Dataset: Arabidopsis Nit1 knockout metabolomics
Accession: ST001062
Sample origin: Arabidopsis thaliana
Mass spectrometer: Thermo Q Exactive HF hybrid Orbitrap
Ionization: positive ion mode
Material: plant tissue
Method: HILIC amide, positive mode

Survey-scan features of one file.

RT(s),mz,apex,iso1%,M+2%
73,334.155,2.3e6,14,-
73,259.048,1.5e6,-,-
73,219.105,1.0e6,-,-
73,336.108,1.0e6,-,-
73,189.066,9.9e5,-,-
73,243.074,8.0e5,-,-
73,145.121,7.8e5,-,-
73,70.065,5.3e5,-,-
73,104.017,4.8e5,-,-
73,147.060,3.7e6,-,-
73,571.429,2.3e6,-,-
73,63.998,2.2e6,-,-
73,145.579,2.2e6,-,-
73,82.065,2.1e6,-,-
73,146.550,1.9e6,-,-
73,85.011,1.9e6,-,-
73,65.006,1.4e6,-,-
73,75.026,1.3e6,-,-
73,81.034,1.2e6,-,-
73,447.347,9.4e5,-,-
74,245.132,8.6e5,-,-
74,62.990,6.7e5,-,-
74,74.097,7.6e5,-,-
75,141.001,2.1e6,-,-
75,149.074,1.4e6,-,-
75,495.176,2.0e6,26,-
75,593.443,1.1e6,-,-
75,186.113,6.9e5,-,-
75,320.141,6.5e5,-,-
75,514.377,4.6e5,-,-
76,152.128,2.1e6,-,-
76,135.102,1.9e6,-,-
76,465.166,1.9e6,-,-
76,157.084,1.1e6,-,-
76,117.091,8.7e5,-,-
76,158.060,7.5e5,-,-
76,579.426,5.2e5,52,-
76,615.456,1.2e6,68,-
76,243.053,7.6e5,-,-
76,250.155,5.4e5,-,-
76,227.079,4.6e5,-,-
76,206.095,4.2e5,-,-
76,792.562,3.7e6,47,17
76,266.173,2.3e6,13,-
76,512.155,1.3e6,22,-
76,380.110,1.1e6,24,-
76,208.170,8.9e5,-,-
76,435.155,7.3e5,-,-
76,536.390,6.0e5,65,-
76,613.483,5.9e5,-,-
77,282.147,2.0e6,13,-
77,289.249,9.7e5,-,-
77,180.175,7.0e5,-,-
77,214.080,6.5e5,-,-
77,61.046,6.2e5,-,-
77,61.047,4.2e5,-,-
77,585.452,1.9e6,37,10
77,637.469,9.5e5,74,-
77,138.055,6.7e5,-,-
77,601.440,5.4e5,64,-
77,130.086,5.2e5,-,-
77,166.050,4.6e5,-,-
77,103.087,4.2e5,-,-
78,785.461,2.6e6,47,14
78,769.487,1.6e6,46,15
78,353.135,1.2e6,-,-
78,74.060,8.2e5,-,-
78,178.036,6.1e5,-,-
78,558.404,4.9e5,69,-
78,236.114,2.7e6,-,-
78,191.082,1.4e6,-,-
78,542.166,1.3e6,25,-
78,659.482,1.2e6,31,-
78,92.037,1.2e6,-,-
78,623.453,8.2e5,-,-
78,172.097,6.7e5,-,-
78,559.193,4.3e5,-,-
78,227.176,4.2e5,-,-
79,166.098,6.0e5,-,-
79,190.108,4.4e5,-,-
79,218.121,4.3e5,-,-
79,88.076,3.8e6,-,-
79,162.076,6.6e5,-,-
80,405.080,2.3e6,-,-
80,436.173,1.3e6,-,-
80,703.508,4.5e5,-,-
80,143.118,4.3e5,-,-
80,383.098,1.7e6,21,-
80,100.029,8.8e5,-,-
80,209.117,8.3e5,-,-
80,100.031,5.4e5,-,-
81,378.130,1.7e6,17,-
81,381.166,1.7e6,-,-
81,304.082,8.2e5,-,-
81,198.149,3.7e6,-,-
81,193.126,3.4e6,-,-
81,406.162,1.8e6,-,-
81,135.047,1.5e6,-,-
81,202.144,1.1e6,-,-
81,227.128,4.2e5,-,-
82,482.193,3.5e6,28,-
82,237.087,3.5e6,-,-
82,229.155,3.2e6,-,-
82,124.112,2.0e6,-,-
82,221.121,1.7e6,-,-
82,380.161,1.7e6,-,-
82,512.203,1.5e6,-,-
82,153.091,1.4e6,-,-
82,184.133,1.4e6,-,-
82,495.176,1.3e6,-,-
82,210.110,1.3e6,-,-
82,107.086,1.2e6,-,-
82,258.170,8.1e5,-,-
82,226.084,7.7e5,-,-
82,203.110,6.9e5,-,-
82,503.122,6.3e5,-,-
82,176.071,6.1e5,-,-
82,129.102,6.0e5,-,-
82,218.121,5.9e5,-,-
82,158.092,4.6e5,-,-
82,169.123,4.6e5,-,-
82,209.081,4.6e5,-,-
82,289.134,4.5e5,-,-
82,334.092,4.5e5,-,-
82,142.123,4.0e6,-,-
82,348.119,3.7e6,-,-
82,180.069,3.6e6,-,-
82,152.107,1.3e6,-,-
82,125.096,1.0e6,-,-
82,137.060,1.0e6,-,-
82,219.077,8.8e5,-,-
82,468.177,7.1e5,-,-
82,77.039,5.9e5,-,-
82,135.080,5.0e5,-,-
82,303.123,4.8e5,-,-
83,80.779,2.2e6,-,-
83,351.155,2.2e6,-,-
83,328.079,1.5e6,-,-
83,76.523,1.1e6,-,-
83,182.081,8.8e5,-,-
83,76.524,8.2e5,-,-
83,333.134,5.1e5,-,-
83,132.102,4.5e5,-,-
83,156.102,3.3e6,10,-
83,358.090,2.4e6,21,-
83,174.113,2.1e6,-,-
83,118.065,2.0e6,-,-
83,381.166,1.8e6,18,-
83,148.025,1.8e6,-,-
83,335.100,1.6e6,-,-
83,84.025,1.1e6,-,-
83,116.071,8.8e5,-,-
83,128.107,8.3e5,-,-
83,320.140,8.3e5,-,-
83,88.282,7.4e5,-,-
83,84.027,7.0e5,-,-
83,139.075,6.9e5,-,-
83,88.283,4.6e5,-,-
83,364.114,4.2e5,-,-
83,60.045,1.4e6,-,-
83,122.097,9.8e5,-,-
83,124.087,7.9e5,-,-
83,720.554,4.9e5,53,-
83,97.076,4.6e5,-,-
84,144.982,3.8e6,-,-
84,386.108,1.9e6,-,-
84,146.980,1.8e6,-,-
84,358.223,1.4e6,-,-
84,162.058,1.3e6,-,-
84,540.180,9.6e5,21,-
84,615.169,7.1e5,31,-
84,539.173,6.8e5,-,-
84,352.095,5.9e5,26,-
84,230.140,5.4e5,-,-
84,579.535,5.3e5,46,-
84,104.071,5.2e5,-,-
84,510.170,4.8e5,27,-
84,108.081,4.7e5,-,-
84,631.143,2.2e6,31,13
84,593.187,1.5e6,28,-
84,63.907,8.6e5,-,-
84,133.086,6.8e5,-,-
84,147.044,5.0e5,-,-
84,91.054,4.9e5,-,-
84,177.112,4.4e5,-,-
85,127.039,4.4e5,-,-
85,377.157,3.0e6,16,-
85,207.065,2.3e6,-,-
85,374.145,1.5e6,17,-
85,571.473,9.3e5,-,-
86,88.076,4.1e6,-,-
86,283.175,1.1e6,-,-
86,106.050,7.2e5,-,-
87,77.039,5.4e5,-,-
87,214.101,5.2e5,-,-
88,344.228,3.2e6,19,-
88,72.044,9.3e5,-,-
88,266.150,1.7e6,14,-
88,189.053,1.7e6,-,-
88,173.079,7.6e5,-,-
88,81.017,5.8e5,-,-
89,207.077,3.5e6,10,-
89,133.086,1.2e6,10,-
89,279.138,1.1e6,14,-
89,332.331,6.4e5,-,-
89,107.070,4.8e5,-,-
89,388.254,2.8e6,18,-
89,162.055,2.1e6,11,-
89,479.133,1.8e6,24,4
89,441.177,1.3e6,26,-
89,222.090,1.1e6,-,-
89,760.513,9.1e5,-,-
89,92.037,8.6e5,-,-
89,149.074,7.5e5,-,-
89,400.106,1.4e6,20,-
89,433.148,1.3e6,25,-
89,106.050,7.8e5,-,-
90,118.065,2.2e6,-,-
90,130.086,7.0e5,-,-
90,128.050,6.8e5,-,-
90,192.079,5.9e5,-,-
91,432.281,1.4e6,22,-
91,403.138,1.2e6,28,-
91,236.139,7.9e5,9,-
91,304.300,7.1e5,-,-
91,194.031,7.1e5,-,-
91,312.363,4.5e5,-,-
92,118.086,1.2e6,7,-
92,180.051,3.4e6,6,10
92,476.307,9.0e5,-,-
92,160.079,4.9e5,-,-
92,573.488,4.7e5,-,-
92,761.516,4.4e5,-,-
94,116.071,8.1e5,-,-
94,209.092,5.5e5,12,-
95,203.110,2.9e6,10,4
95,258.093,9.1e5,-,-
95,242.119,5.9e5,13,-
95,265.195,5.5e5,10,-
95,520.333,4.6e5,29,-
96,102.037,4.8e5,-,-
97,195.123,2.2e6,9,-
97,312.326,1.9e6,22,-
97,227.032,1.0e6,10,9
97,206.103,9.4e5,10,-
97,174.113,4.9e5,-,-
97,218.121,4.7e5,7,-
97,211.058,4.2e5,-,-
99,145.076,3.8e6,-,-
99,306.098,3.0e6,15,-
99,398.138,3.0e6,18,3
99,344.054,2.1e6,15,5
99,538.165,1.5e6,35,-
99,130.065,1.3e6,10,-
99,219.059,1.1e6,14,-
99,92.037,1.1e6,-,-
99,419.068,8.3e5,21,11
99,210.110,4.5e5,13,-
99,351.156,4.4e5,21,-
99,118.065,1.7e6,-,-
99,135.047,4.2e5,-,-
100,104.071,1.4e6,-,-
100,121.040,1.3e6,-,-
100,192.085,5.5e5,-,-
100,229.038,5.3e5,8,-
100,103.956,3.2e6,-,-
100,121.966,2.8e6,-,-
100,105.954,1.4e6,-,-
100,123.964,1.2e6,-,-
100,214.101,6.1e5,-,-
100,214.099,5.4e5,-,-
100,131.962,4.9e5,-,-
101,187.144,7.6e5,6,-
101,239.149,6.8e5,13,-
101,256.176,4.5e5,-,-
101,226.084,4.5e5,-,-
102,122.097,9.1e5,-,-
102,151.079,6.7e5,7,-
102,336.108,3.4e6,17,-
102,121.040,2.9e6,8,-
102,370.096,2.9e6,19,2
102,353.135,1.9e6,15,-
102,374.064,1.5e6,14,3
102,116.071,9.3e5,-,-
102,408.052,8.7e5,21,12
102,160.076,5.7e5,9,-
102,392.078,5.0e5,-,-
103,61.040,1.3e6,-,-
103,244.227,1.1e6,12,-
103,106.050,9.3e5,-,-
103,214.080,5.5e5,-,-
104,124.087,7.3e5,-,-
104,399.151,4.3e5,-,-
104,508.154,1.0e6,49,-
105,228.232,1.4e6,17,-
105,238.099,2.2e6,13,32
105,213.064,6.3e5,22,-
105,214.101,4.6e5,-,-
106,214.253,1.9e6,12,-
106,360.048,1.2e6,17,-
106,146.060,1.0e6,-,-
106,229.038,7.3e5,14,9
106,243.074,5.7e5,-,-
106,259.048,9.8e5,10,6
107,230.248,1.3e6,13,-
107,176.071,5.5e5,11,-
107,335.160,1.0e6,-,-
107,401.138,8.0e5,18,8
107,75.055,4.6e5,-,-
109,248.078,5.5e5,-,-
109,87.055,4.6e5,-,-
109,116.071,1.0e6,-,-
110,342.104,2.7e6,12,10
110,220.137,7.5e5,12,-
110,364.086,5.2e5,16,9
110,144.982,2.5e6,-,-
110,575.176,8.2e5,29,8
110,189.095,4.4e5,-,-
111,101.079,5.3e5,-,-
111,116.071,2.7e6,5,-
112,88.076,3.9e6,-,-
112,813.258,6.1e5,-,-
113,144.982,4.0e6,-,-
113,387.202,6.2e5,19,-
113,200.201,5.3e5,13,-
114,116.071,1.3e6,-,-
115,137.063,2.2e6,6,3
116,214.101,4.8e5,-,-
116,131.053,1.5e6,-,-
117,829.232,7.3e5,41,-
117,278.150,5.1e5,-,-
117,122.097,2.7e6,9,-
117,349.075,1.1e6,13,10
117,150.055,7.1e5,10,-
117,125.071,6.8e5,-,-
118,344.120,3.3e6,13,8
118,253.064,2.8e6,12,4
118,365.049,1.6e6,14,12
118,103.058,5.9e5,-,-
118,168.066,2.8e6,8,-
118,235.181,2.2e6,15,-
118,131.053,1.8e6,7,5
118,106.050,7.7e5,-,-
118,101.079,5.3e5,-,-
119,303.134,7.2e5,17,-
119,384.133,5.7e5,-,-
120,91.054,6.0e5,-,-
120,158.190,4.5e5,-,-
121,214.080,6.2e5,-,-
121,120.081,4.6e5,-,-
121,180.102,3.0e6,9,-
121,146.980,2.9e6,-,-
121,144.175,2.1e6,11,-
122,106.050,7.3e5,-,-
122,99.092,6.4e5,-,-
123,147.044,3.1e6,10,-
123,91.054,2.5e6,11,-
123,535.181,2.2e6,29,7
123,109.043,2.1e6,-,-
123,419.155,1.1e6,20,-
123,179.070,7.7e5,-,-
123,370.096,5.6e5,-,-
123,119.049,4.8e5,-,-
123,808.303,1.7e6,53,15
123,109.046,1.4e6,-,-
123,179.074,9.1e5,-,-
123,161.063,7.6e5,-,-
123,109.294,4.2e5,-,-
124,127.123,4.6e5,-,-
124,137.060,1.8e6,-,-
124,200.147,7.3e5,-,-
125,88.076,4.0e6,-,-
125,133.101,2.6e6,-,-
125,316.139,1.4e6,17,-
125,155.070,9.8e5,-,-
125,350.218,5.5e5,-,-
125,174.185,8.9e5,-,-
126,77.039,5.2e5,-,-
126,117.037,1.6e6,-,-
126,420.223,4.9e5,-,-
127,133.101,3.8e6,9,-
127,137.096,2.6e6,9,-
127,330.104,2.2e6,11,11
127,146.060,2.0e6,9,-
127,335.160,2.0e6,23,-
127,207.077,1.7e6,13,15
127,388.233,1.7e6,23,-
127,183.065,1.3e6,10,-
127,409.163,9.4e5,18,-
127,308.113,6.8e5,21,-
127,325.140,6.0e5,-,-
127,416.265,5.7e5,27,-
127,234.152,5.4e5,-,-
127,247.154,5.3e5,-,-
127,368.228,4.7e5,-,-
127,364.197,3.0e6,18,-
127,141.004,1.8e6,-,-
127,146.081,1.1e6,-,-
127,182.081,8.8e5,-,-
127,220.082,7.0e5,-,-
